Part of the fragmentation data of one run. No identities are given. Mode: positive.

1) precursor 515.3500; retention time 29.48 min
{"peaks": {"459.292": 1.00, "458.289": 0.32, "433.326": 0.05, "415.317": 0.06, "403.231": 0.22, "402.226": 0.14}}

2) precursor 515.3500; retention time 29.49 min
{"peaks": {"459.274": 0.44, "458.350": 1.00, "457.394": 0.14}}

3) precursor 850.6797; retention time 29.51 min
{"peaks": {"832.622": 0.27, "665.606": 0.11, "651.595": 0.38, "577.561": 0.05, "551.533": 0.04, "513.363": 1.00, "457.305": 0.10, "183.996": 0.05}}

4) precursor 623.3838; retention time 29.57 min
{"peaks": {"567.323": 0.25, "511.260": 1.00, "455.197": 0.59, "399.135": 0.14, "184.073": 0.25}}

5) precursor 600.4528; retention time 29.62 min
{"peaks": {"583.442": 0.33, "582.272": 0.44, "565.505": 0.09, "544.437": 0.13, "513.350": 0.39, "314.267": 0.76, "313.236": 1.00, "272.334": 0.09, "270.270": 0.09, "269.211": 0.09}}

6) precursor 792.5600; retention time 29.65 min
{"peaks": {"774.613": 0.07, "608.275": 0.04, "607.592": 1.00, "606.626": 0.19, "605.612": 0.13}}

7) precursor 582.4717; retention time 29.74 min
{"peaks": {"565.458": 0.08, "564.482": 0.60, "526.333": 0.07, "456.442": 0.05, "373.315": 0.64, "372.315": 1.00, "354.395": 0.04, "316.300": 0.57, "298.294": 0.68}}

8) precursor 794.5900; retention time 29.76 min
{"peaks": {"776.628": 0.67, "653.546": 0.28, "609.583": 1.00, "608.584": 0.28, "607.582": 0.58, "549.570": 0.42, "523.462": 0.75, "521.453": 0.39, "408.302": 0.18, "183.987": 0.97}}

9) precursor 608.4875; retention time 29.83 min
{"peaks": {"590.510": 0.25, "552.393": 0.04, "337.183": 0.06, "298.296": 1.00}}

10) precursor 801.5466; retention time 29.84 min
{"peaks": {"784.529": 0.26, "783.684": 0.27, "782.624": 0.16, "728.468": 0.08, "621.445": 0.07, "620.435": 0.12, "580.397": 0.11, "219.105": 1.00, "203.070": 0.07, "184.004": 0.28}}

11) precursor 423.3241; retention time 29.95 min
{"peaks": {"408.322": 0.50, "406.442": 0.05, "405.350": 0.39, "395.280": 0.11, "367.273": 1.00, "357.415": 0.04, "339.242": 0.07, "311.153": 0.06}}

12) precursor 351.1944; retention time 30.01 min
{"peaks": {"334.239": 0.05, "333.217": 0.45, "295.100": 1.00, "281.110": 0.23, "239.009": 0.10, "225.117": 0.05}}

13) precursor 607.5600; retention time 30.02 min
{"peaks": {"590.533": 0.29, "589.446": 0.05, "551.364": 0.17, "532.558": 0.06, "337.199": 0.05, "298.295": 1.00, "268.246": 0.08, "267.239": 0.11, "266.234": 0.19, "265.217": 0.19}}

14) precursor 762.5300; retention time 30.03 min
{"peaks": {"744.614": 0.52, "578.209": 0.05, "577.546": 1.00, "563.642": 0.05, "184.037": 0.27}}

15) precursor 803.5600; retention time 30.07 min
{"peaks": {"786.587": 0.54, "785.723": 1.00, "618.617": 0.61, "604.609": 0.90, "603.637": 0.12, "339.304": 0.13, "221.125": 0.18, "220.143": 0.77, "219.145": 0.91, "184.033": 0.32}}

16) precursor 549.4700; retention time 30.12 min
{"peaks": {"549.470": 1.00, "493.406": 0.01, "306.214": 0.01, "305.211": 0.02, "271.282": 0.23, "270.279": 0.25, "220.177": 0.06, "219.174": 0.09}}

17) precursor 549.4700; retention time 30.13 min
{"peaks": {"532.557": 0.05, "531.446": 0.09, "493.350": 0.30, "492.484": 0.04, "306.197": 0.09, "305.207": 0.08, "271.264": 0.87, "270.261": 1.00, "220.138": 0.14, "219.148": 0.19}}

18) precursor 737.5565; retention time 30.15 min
{"peaks": {"720.611": 0.16, "719.644": 0.55, "681.541": 0.16, "661.479": 0.14, "497.350": 0.22, "496.323": 0.16, "475.373": 0.13, "263.226": 0.16, "184.986": 0.21, "184.009": 1.00}}

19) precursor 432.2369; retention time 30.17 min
{"peaks": {"346.983": 0.17, "312.297": 0.94, "311.293": 0.46, "289.884": 0.18, "257.868": 0.18, "208.951": 0.18, "172.844": 0.20, "164.105": 0.25, "119.084": 0.19, "98.984": 1.00}}

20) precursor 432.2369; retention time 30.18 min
{"peaks": {"432.231": 0.28, "415.227": 1.00, "414.301": 0.65, "413.432": 0.26, "376.277": 0.27, "322.909": 0.18, "320.922": 0.27, "312.295": 0.66, "311.277": 0.32, "219.196": 0.20}}

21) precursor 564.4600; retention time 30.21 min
{"peaks": {"547.406": 0.06, "546.459": 0.40, "528.327": 0.05, "508.429": 0.79, "507.444": 0.10, "332.301": 0.07, "316.311": 0.31, "270.253": 1.00, "265.098": 0.10, "254.251": 0.05}}

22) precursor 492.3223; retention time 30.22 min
{"peaks": {"436.380": 0.08, "310.236": 0.09, "286.274": 0.38, "270.279": 1.00, "227.211": 0.15, "211.188": 0.17, "210.185": 0.62, "184.073": 0.39, "125.000": 0.33, "118.086": 0.14}}

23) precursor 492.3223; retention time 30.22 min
{"peaks": {"475.342": 1.00, "474.471": 0.43, "473.488": 0.15, "436.296": 0.36, "435.300": 0.16, "286.280": 0.24, "270.289": 0.26, "227.191": 0.13, "211.150": 0.07, "210.173": 0.32}}

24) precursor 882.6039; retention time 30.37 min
{"peaks": {"865.715": 0.12, "864.666": 1.00, "847.567": 0.09, "795.594": 0.21, "784.687": 0.10, "752.595": 0.10, "627.658": 0.10, "622.538": 0.45, "282.957": 0.12, "184.063": 0.14}}

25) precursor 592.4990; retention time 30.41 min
{"peaks": {"592.493": 1.00, "574.483": 0.05, "321.206": 0.09, "298.310": 0.34, "184.073": 0.11, "104.107": 0.63}}

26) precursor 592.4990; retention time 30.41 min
{"peaks": {"574.541": 0.46, "321.186": 0.19, "298.302": 1.00, "265.196": 0.04}}

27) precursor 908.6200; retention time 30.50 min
{"peaks": {"891.595": 0.08, "890.740": 0.35, "650.588": 0.14, "648.605": 1.00, "647.681": 0.20, "626.576": 0.13, "625.701": 0.08, "607.532": 0.08, "545.509": 0.08, "283.065": 0.18}}

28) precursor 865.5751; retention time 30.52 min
{"peaks": {"848.666": 0.09, "847.622": 0.30, "819.742": 0.06, "778.545": 0.07, "680.626": 1.00, "679.896": 0.15, "654.648": 0.09, "184.144": 0.04}}

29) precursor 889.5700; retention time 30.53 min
{"peaks": {"762.114": 0.07, "607.553": 0.19, "606.559": 0.08, "505.233": 0.20, "285.022": 0.19, "284.022": 0.29, "283.018": 1.00, "255.231": 0.14, "185.076": 0.12, "184.073": 0.87}}

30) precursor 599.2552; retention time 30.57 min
{"peaks": {"582.240": 1.00, "581.563": 0.20, "580.576": 0.08, "543.329": 0.10, "542.250": 0.04, "339.947": 0.23, "313.247": 0.77, "269.188": 0.06, "225.148": 0.39}}

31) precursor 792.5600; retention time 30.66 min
{"peaks": {"607.556": 0.66, "606.554": 0.12, "605.558": 0.08, "184.073": 1.00, "95.086": 0.05}}

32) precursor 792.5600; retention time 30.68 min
{"peaks": {"607.580": 1.00, "606.627": 0.18, "605.596": 0.14}}

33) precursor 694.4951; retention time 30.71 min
{"peaks": {"677.460": 0.06, "676.488": 0.17, "638.426": 0.27, "607.414": 1.00, "532.572": 0.05, "514.582": 0.08, "337.361": 0.08, "184.013": 0.18}}

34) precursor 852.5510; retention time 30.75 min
{"peaks": {"834.650": 0.86, "833.687": 0.11, "667.572": 0.25, "653.596": 0.78, "579.589": 0.10, "578.557": 0.13, "577.584": 0.08, "552.557": 0.10, "551.659": 0.08, "184.005": 1.00}}

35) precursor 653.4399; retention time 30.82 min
{"peaks": {"635.547": 1.00, "634.894": 0.13, "625.450": 0.14, "597.405": 0.53, "533.406": 0.80, "517.408": 0.30, "515.391": 0.36, "369.310": 0.11, "367.336": 0.10, "341.324": 0.21}}

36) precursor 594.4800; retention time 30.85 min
{"peaks": {"594.485": 0.58, "577.443": 0.20, "576.474": 1.00, "575.514": 0.35, "547.496": 0.26, "538.340": 0.30, "509.440": 0.34, "299.284": 0.55, "298.270": 0.47, "183.997": 0.22}}

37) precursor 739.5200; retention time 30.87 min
{"peaks": {"721.520": 0.43, "683.488": 0.21, "603.559": 1.00, "598.556": 0.22, "475.260": 0.32, "457.241": 0.20, "401.309": 0.27, "303.204": 0.37, "265.197": 0.58, "184.002": 0.37}}

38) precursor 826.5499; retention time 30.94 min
{"peaks": {"627.534": 0.08, "341.304": 0.12, "222.013": 0.05, "185.077": 0.05, "184.073": 1.00, "132.138": 0.15}}

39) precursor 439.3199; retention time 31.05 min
{"peaks": {"439.314": 1.00, "421.321": 0.09, "420.374": 0.03, "383.222": 0.50, "382.283": 0.05, "327.079": 0.08, "299.179": 0.02, "243.084": 0.02, "233.108": 0.08}}

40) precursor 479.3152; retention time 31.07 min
{"peaks": {"479.316": 0.38, "423.257": 0.07, "423.171": 0.31, "367.190": 1.00, "367.108": 0.25, "349.179": 0.06, "226.252": 0.07}}

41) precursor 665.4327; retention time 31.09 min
{"peaks": {"647.422": 0.57, "591.359": 0.39, "553.306": 0.16, "535.297": 0.26, "497.240": 0.22, "479.233": 0.12, "443.270": 0.76, "387.207": 1.00, "331.146": 0.13, "184.073": 0.25}}

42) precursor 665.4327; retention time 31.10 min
{"peaks": {"648.181": 0.05, "647.445": 1.00, "609.394": 0.65, "591.400": 0.13, "553.339": 0.06, "499.371": 0.08, "443.257": 0.11}}

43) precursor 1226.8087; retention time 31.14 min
{"peaks": {"1191.757": 0.06, "1153.772": 0.09, "1135.786": 0.08, "1097.687": 0.47, "1079.781": 0.22, "1041.621": 1.00, "1023.677": 0.16, "985.538": 0.74, "967.665": 0.09, "875.656": 0.05}}

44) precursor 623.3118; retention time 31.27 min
{"peaks": {"567.322": 0.53, "511.260": 1.00, "455.197": 0.17, "322.013": 0.05, "184.073": 0.07, "95.085": 0.05}}

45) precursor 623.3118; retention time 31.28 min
{"peaks": {"606.306": 0.26, "605.669": 0.05, "567.324": 1.00, "511.268": 0.12, "321.989": 0.10, "267.219": 0.19}}

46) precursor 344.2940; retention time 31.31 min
{"peaks": {"330.329": 0.65, "329.224": 1.00, "327.168": 0.67, "326.208": 0.79, "325.225": 0.33, "298.322": 0.41, "288.324": 0.81, "287.139": 0.27, "270.296": 0.18, "257.245": 0.14}}

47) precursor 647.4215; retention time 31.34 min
{"peaks": {"629.574": 0.10, "628.641": 0.04, "592.452": 0.06, "591.392": 1.00, "536.344": 0.12, "535.325": 0.55, "480.252": 0.11, "479.249": 0.38, "423.203": 0.11}}

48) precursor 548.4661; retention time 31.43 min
{"peaks": {"531.466": 0.07, "530.430": 0.85, "492.407": 0.10, "394.418": 0.27, "305.185": 0.12, "270.272": 1.00, "219.132": 0.24}}

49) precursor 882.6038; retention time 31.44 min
{"peaks": {"865.623": 0.12, "864.639": 1.00, "836.686": 0.18, "823.638": 0.12, "795.547": 0.49, "723.504": 0.13, "622.534": 0.88, "621.488": 0.10, "283.003": 0.27, "184.034": 0.21}}

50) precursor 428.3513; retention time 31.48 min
{"peaks": {"411.247": 0.20, "410.417": 0.20, "355.137": 1.00, "354.152": 0.17, "340.993": 0.11, "318.893": 0.09, "311.278": 0.07, "299.013": 0.99, "288.265": 0.34, "243.072": 0.15}}

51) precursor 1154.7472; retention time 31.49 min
{"peaks": {"747.411": 0.23, "691.344": 0.26, "635.282": 0.31, "579.222": 0.60, "563.225": 0.27, "527.299": 0.22, "415.174": 0.39, "221.117": 0.57, "219.174": 1.00, "165.054": 0.36}}

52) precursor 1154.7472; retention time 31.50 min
{"peaks": {"969.585": 0.08, "951.557": 0.12, "913.479": 0.33, "857.328": 0.77, "801.309": 1.00, "747.448": 0.16, "745.257": 0.95, "691.363": 0.13, "635.303": 0.08, "579.303": 0.11}}

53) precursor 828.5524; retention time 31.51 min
{"peaks": {"810.660": 0.24, "809.691": 0.05, "643.600": 0.31, "629.609": 1.00, "628.623": 0.12, "627.565": 0.06, "184.010": 0.68}}

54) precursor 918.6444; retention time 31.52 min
{"peaks": {"623.429": 0.09, "567.370": 0.11, "565.245": 0.09, "511.305": 0.34, "455.242": 0.24, "399.180": 1.00, "219.174": 0.09, "184.073": 0.22}}

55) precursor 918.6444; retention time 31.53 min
{"peaks": {"733.361": 0.14, "677.293": 0.54, "623.430": 0.06, "621.228": 0.89, "565.224": 1.00, "511.325": 0.22, "455.245": 0.11, "399.249": 0.11}}

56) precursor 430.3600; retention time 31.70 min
{"peaks": {"420.500": 0.06, "385.086": 0.05, "360.029": 0.10, "311.294": 1.00, "265.194": 0.05, "261.831": 0.05, "225.226": 0.07, "162.157": 0.06, "98.984": 0.19, "95.070": 0.05}}

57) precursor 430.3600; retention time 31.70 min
{"peaks": {"413.280": 0.39, "412.395": 0.40, "357.227": 1.00, "356.418": 0.74, "342.031": 0.25, "320.887": 0.23, "311.283": 1.00, "301.130": 0.69, "300.178": 0.61, "244.161": 0.18}}

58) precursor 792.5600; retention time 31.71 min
{"peaks": {"607.581": 1.00, "606.626": 0.18, "605.596": 0.14}}

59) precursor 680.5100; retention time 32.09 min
{"peaks": {"186.077": 0.13, "185.077": 0.27, "184.073": 1.00}}

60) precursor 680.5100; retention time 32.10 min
{"peaks": {"624.443": 0.05, "186.029": 0.13, "185.020": 0.31, "184.046": 1.00}}

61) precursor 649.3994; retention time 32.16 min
{"peaks": {"593.336": 0.09, "537.276": 0.98, "481.213": 1.00, "425.151": 0.38, "369.087": 0.07, "184.073": 0.16}}

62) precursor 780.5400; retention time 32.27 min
{"peaks": {"762.608": 0.06, "639.571": 0.07, "548.401": 0.07, "547.403": 0.11, "186.008": 0.09, "184.984": 0.23, "184.014": 1.00}}

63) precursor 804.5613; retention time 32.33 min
{"peaks": {"619.607": 0.13, "606.326": 0.04, "605.603": 1.00, "184.026": 0.19}}

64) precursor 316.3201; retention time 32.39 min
{"peaks": {"299.315": 0.10, "298.339": 1.00, "297.341": 0.43, "281.337": 0.11, "270.308": 0.47, "260.293": 0.07, "246.240": 0.08, "173.052": 0.07, "106.092": 0.33, "88.119": 0.18}}

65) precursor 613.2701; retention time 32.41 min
{"peaks": {"596.174": 1.00, "339.962": 0.17, "239.167": 0.48}}

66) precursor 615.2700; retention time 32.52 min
{"peaks": {"598.137": 1.00, "341.991": 0.09, "341.198": 0.07, "340.010": 0.06, "241.204": 0.09, "240.172": 0.10, "239.176": 0.29}}

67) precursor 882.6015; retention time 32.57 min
{"peaks": {"865.782": 0.13, "864.744": 1.00, "823.797": 0.16, "795.635": 0.53, "720.606": 0.13, "697.586": 0.21, "622.553": 0.96, "621.542": 0.16, "600.531": 0.16, "282.980": 0.31}}

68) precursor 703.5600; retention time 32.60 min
{"peaks": {"685.585": 0.16, "186.061": 0.11, "185.014": 0.27, "184.029": 1.00}}

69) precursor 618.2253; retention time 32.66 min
{"peaks": {"601.340": 0.59, "600.468": 0.78, "599.564": 0.76, "582.543": 0.22, "562.405": 0.63, "561.383": 0.34, "558.453": 0.22, "342.308": 0.24, "341.295": 1.00, "280.245": 0.23}}

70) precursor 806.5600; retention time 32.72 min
{"peaks": {"788.512": 0.13, "621.561": 0.11, "607.572": 0.36, "606.592": 0.09, "605.592": 0.04, "185.988": 0.05, "184.980": 0.17, "183.989": 1.00}}

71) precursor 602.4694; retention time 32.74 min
{"peaks": {"593.592": 0.14, "585.497": 0.15, "584.489": 0.39, "570.496": 1.00, "546.393": 0.24, "345.342": 0.13, "342.231": 0.08, "314.276": 0.16, "313.323": 0.16, "265.192": 0.09}}

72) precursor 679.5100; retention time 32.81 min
{"peaks": {"623.438": 1.00, "567.352": 0.17, "185.030": 0.16, "184.053": 0.98}}

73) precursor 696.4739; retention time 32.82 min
{"peaks": {"280.263": 0.08, "262.253": 1.00, "250.253": 0.18, "185.077": 0.04, "184.073": 0.17}}

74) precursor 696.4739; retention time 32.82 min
{"peaks": {"679.505": 0.39, "678.567": 0.04, "640.443": 0.22, "534.530": 0.39, "518.527": 0.10, "516.531": 1.00, "504.559": 0.06, "262.243": 0.06}}

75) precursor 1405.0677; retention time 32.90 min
{"peaks": {"887.621": 1.00, "718.621": 0.06, "704.533": 0.82, "701.595": 0.58}}

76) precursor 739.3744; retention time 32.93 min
{"peaks": {"211.036": 0.08, "185.077": 0.15, "184.073": 1.00, "155.010": 0.18, "95.086": 0.05}}

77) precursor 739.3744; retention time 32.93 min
{"peaks": {"723.068": 0.04, "722.389": 1.00, "721.767": 0.11, "680.510": 0.15, "603.602": 0.07, "365.317": 0.07, "265.223": 0.04, "184.016": 0.27}}

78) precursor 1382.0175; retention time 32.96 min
{"peaks": {"1323.209": 0.07, "887.672": 0.06, "861.680": 0.06, "718.699": 0.14, "704.575": 1.00, "692.565": 0.14, "678.563": 0.91}}

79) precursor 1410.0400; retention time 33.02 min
{"peaks": {"1351.210": 0.04, "889.700": 0.05, "888.701": 0.06, "720.628": 0.09, "719.682": 0.10, "718.716": 0.08, "706.580": 0.67, "705.561": 1.00, "704.581": 0.58}}

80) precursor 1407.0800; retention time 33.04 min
{"peaks": {"889.680": 0.89, "888.666": 1.00, "887.691": 0.64, "718.504": 0.17, "706.604": 0.46, "705.584": 0.96, "704.639": 0.73, "703.721": 0.16, "702.635": 0.74, "701.586": 0.44}}

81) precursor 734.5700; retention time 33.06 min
{"peaks": {"716.601": 1.00, "549.518": 0.09, "496.334": 0.18, "185.020": 0.04, "184.022": 0.84}}

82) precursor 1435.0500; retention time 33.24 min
{"peaks": {"1376.059": 0.12, "745.627": 0.11, "744.600": 0.11, "732.349": 0.05, "731.552": 0.96, "730.586": 0.92, "719.611": 0.11, "718.565": 0.13, "705.553": 1.00, "704.572": 0.98}}

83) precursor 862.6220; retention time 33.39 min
{"peaks": {"649.493": 0.06, "586.447": 0.06, "543.436": 0.15, "432.776": 0.06, "264.267": 0.14, "236.029": 0.15, "207.997": 0.25, "184.073": 1.00, "146.982": 0.09, "120.966": 0.07}}

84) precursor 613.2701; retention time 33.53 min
{"peaks": {"596.208": 1.00, "557.379": 0.09, "339.995": 0.20, "239.191": 0.52}}

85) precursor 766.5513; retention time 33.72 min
{"peaks": {"749.519": 0.17, "748.542": 0.32, "707.489": 0.06, "706.482": 0.06, "679.463": 0.39, "625.555": 0.98, "403.267": 0.22, "375.217": 0.12, "185.049": 0.06, "183.999": 1.00}}

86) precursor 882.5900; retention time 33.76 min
{"peaks": {"864.528": 0.26, "795.548": 0.07, "622.522": 0.24, "621.588": 0.05, "558.508": 0.14, "557.541": 0.13, "556.592": 0.08, "186.029": 0.06, "185.006": 0.19, "184.029": 1.00}}

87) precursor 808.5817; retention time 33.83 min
{"peaks": {"790.620": 0.81, "667.595": 0.07, "666.551": 0.07, "650.482": 0.35, "649.459": 0.19, "623.642": 0.06, "621.495": 0.10, "537.409": 0.09, "482.388": 0.20, "184.028": 1.00}}

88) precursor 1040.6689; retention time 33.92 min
{"peaks": {"1023.832": 0.05, "1022.751": 1.00, "860.692": 0.12, "698.680": 0.05, "554.530": 0.05, "536.530": 0.18}}

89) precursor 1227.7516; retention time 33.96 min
{"peaks": {"1209.810": 1.00, "1154.763": 0.36, "1098.760": 0.58, "1042.695": 0.37, "1024.791": 0.29, "1008.772": 0.20, "1006.765": 0.40, "900.785": 0.26, "844.784": 0.22, "520.517": 0.34}}

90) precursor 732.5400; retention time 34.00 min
{"peaks": {"186.043": 0.11, "185.023": 0.26, "184.038": 1.00}}

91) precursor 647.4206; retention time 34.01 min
{"peaks": {"647.422": 0.64, "591.359": 1.00, "535.296": 0.73, "479.234": 0.10}}

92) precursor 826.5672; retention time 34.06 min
{"peaks": {"627.533": 0.10, "341.304": 0.14, "222.013": 0.07, "184.073": 0.61, "132.138": 1.00, "102.055": 0.04}}

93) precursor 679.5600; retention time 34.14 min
{"peaks": {"661.471": 0.89, "623.408": 0.75, "607.423": 0.06, "605.397": 0.07, "595.425": 0.15, "567.357": 0.11, "186.032": 0.09, "185.028": 0.25, "184.020": 1.00}}

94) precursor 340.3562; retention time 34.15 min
{"peaks": {"323.342": 0.23, "322.299": 1.00, "305.313": 0.14, "304.292": 0.43, "284.240": 0.16, "266.210": 0.21, "265.223": 0.60, "248.238": 0.12, "247.194": 0.32, "135.055": 0.15}}

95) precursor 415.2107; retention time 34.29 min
{"peaks": {"397.309": 0.11, "396.357": 0.08, "295.060": 0.26, "277.051": 0.08, "133.007": 0.05, "126.966": 0.07, "119.038": 1.00}}

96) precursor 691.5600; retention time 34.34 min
{"peaks": {"186.078": 0.10, "185.077": 0.24, "184.073": 1.00}}

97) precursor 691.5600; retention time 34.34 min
{"peaks": {"673.596": 0.18, "186.027": 0.14, "185.021": 0.38, "184.030": 1.00}}

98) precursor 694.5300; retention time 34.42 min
{"peaks": {"186.077": 0.13, "185.077": 0.28, "184.073": 1.00, "125.000": 0.04}}

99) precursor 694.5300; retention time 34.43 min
{"peaks": {"676.564": 0.07, "638.428": 0.06, "570.497": 0.05, "359.266": 0.05, "336.234": 0.12, "186.035": 0.14, "185.030": 0.33, "184.043": 1.00}}

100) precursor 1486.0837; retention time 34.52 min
{"peaks": {"1427.215": 0.08, "939.755": 0.04, "913.698": 0.06, "781.735": 0.04, "770.657": 0.13, "756.610": 1.00, "744.656": 0.15, "730.577": 0.93, "705.577": 0.04}}

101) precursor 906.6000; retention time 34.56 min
{"peaks": {"889.862": 0.27, "888.797": 1.00, "847.707": 0.49, "846.511": 0.21, "664.495": 0.15, "646.565": 0.80, "645.706": 0.28, "605.601": 0.23, "457.348": 0.20, "283.191": 0.18}}

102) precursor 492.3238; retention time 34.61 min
{"peaks": {"474.429": 1.00, "436.340": 0.39, "435.338": 0.40, "380.170": 0.21, "288.288": 0.13, "270.279": 0.16, "264.268": 0.14, "254.283": 0.11, "244.263": 0.14, "210.185": 0.11}}

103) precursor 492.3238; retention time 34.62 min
{"peaks": {"475.309": 1.00, "474.478": 0.53, "436.257": 0.36, "435.302": 0.12}}

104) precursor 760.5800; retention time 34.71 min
{"peaks": {"742.623": 0.05, "717.493": 0.10, "619.524": 0.14, "606.618": 0.20, "575.542": 0.08, "506.421": 0.04, "184.920": 0.06, "184.023": 1.00}}

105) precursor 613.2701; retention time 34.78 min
{"peaks": {"596.824": 0.05, "596.114": 1.00, "594.620": 0.09, "557.369": 0.68, "556.498": 0.06, "501.292": 0.07, "339.976": 0.17, "327.266": 0.22, "269.197": 0.04, "239.200": 0.42}}

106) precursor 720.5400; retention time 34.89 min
{"peaks": {"702.575": 0.07, "362.238": 0.16, "359.237": 0.05, "186.004": 0.10, "185.005": 0.25, "184.038": 1.00}}

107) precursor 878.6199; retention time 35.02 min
{"peaks": {"861.727": 0.08, "860.667": 1.00, "819.569": 0.59, "695.570": 0.12, "605.604": 0.12, "579.590": 0.13, "578.625": 0.05, "577.549": 0.13, "554.590": 0.05, "536.541": 0.27}}

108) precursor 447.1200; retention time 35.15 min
{"peaks": {"410.309": 0.87, "409.306": 1.00, "361.025": 0.71, "359.029": 0.14, "343.016": 0.33, "326.984": 0.22, "167.055": 0.17, "151.041": 0.17, "149.045": 0.45, "91.057": 0.22}}

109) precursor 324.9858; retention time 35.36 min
{"peaks": {"307.337": 0.59, "297.285": 0.16, "293.347": 0.41, "283.207": 0.36, "281.193": 0.16, "279.308": 0.14, "269.164": 1.00, "265.281": 0.27, "255.080": 0.13, "251.254": 0.16}}

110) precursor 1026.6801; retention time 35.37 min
{"peaks": {"1009.700": 0.04, "1008.804": 1.00, "1006.854": 0.04, "864.784": 0.08, "846.562": 0.13, "841.788": 0.06, "540.564": 0.11, "522.587": 0.19, "521.676": 0.14, "520.529": 0.11}}

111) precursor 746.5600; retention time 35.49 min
{"peaks": {"728.602": 0.04, "605.532": 0.04, "388.258": 0.11, "386.219": 0.04, "186.008": 0.08, "185.005": 0.22, "184.008": 1.00}}

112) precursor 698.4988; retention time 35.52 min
{"peaks": {"427.245": 0.09, "316.322": 0.11, "298.310": 0.77, "282.278": 0.08, "270.277": 0.08, "264.268": 1.00, "252.269": 0.26, "193.944": 0.07, "184.073": 0.56, "95.085": 0.09}}

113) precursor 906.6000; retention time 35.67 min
{"peaks": {"889.817": 0.25, "888.669": 0.43, "847.488": 0.26, "819.773": 0.19, "770.587": 0.28, "765.619": 0.16, "646.450": 1.00, "607.635": 0.35, "606.780": 0.23, "588.349": 0.16}}

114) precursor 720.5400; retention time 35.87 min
{"peaks": {"702.508": 0.17, "385.242": 0.37, "364.287": 0.05, "362.219": 0.07, "336.184": 0.71, "185.992": 0.11, "185.001": 0.27, "183.992": 1.00}}

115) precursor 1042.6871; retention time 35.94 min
{"peaks": {"1024.709": 0.08, "880.561": 0.31, "718.640": 0.18, "556.558": 1.00, "538.549": 0.22}}

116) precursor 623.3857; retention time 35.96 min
{"peaks": {"623.384": 0.09, "567.323": 0.52, "511.260": 1.00, "455.197": 0.11}}

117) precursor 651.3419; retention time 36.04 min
{"peaks": {"634.338": 0.94, "633.715": 0.13, "632.784": 0.06, "595.380": 0.83, "539.358": 0.06, "341.309": 0.07, "321.972": 0.49, "295.256": 1.00, "277.241": 0.11, "184.020": 0.07}}

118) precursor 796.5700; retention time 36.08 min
{"peaks": {"778.585": 0.09, "655.691": 0.12, "611.583": 0.05, "523.547": 0.05, "459.265": 0.04, "186.008": 0.09, "185.000": 0.23, "184.023": 1.00}}

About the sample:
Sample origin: Homo sapiens
Instrument: LTQ Orbitrap Velos
Preparation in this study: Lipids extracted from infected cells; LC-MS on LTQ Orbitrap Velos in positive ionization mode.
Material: cells
Time: 36 h post-infection
Dose: MOI 5
Strain: 2B4
Treatment: icSARS-CoV infection
Method: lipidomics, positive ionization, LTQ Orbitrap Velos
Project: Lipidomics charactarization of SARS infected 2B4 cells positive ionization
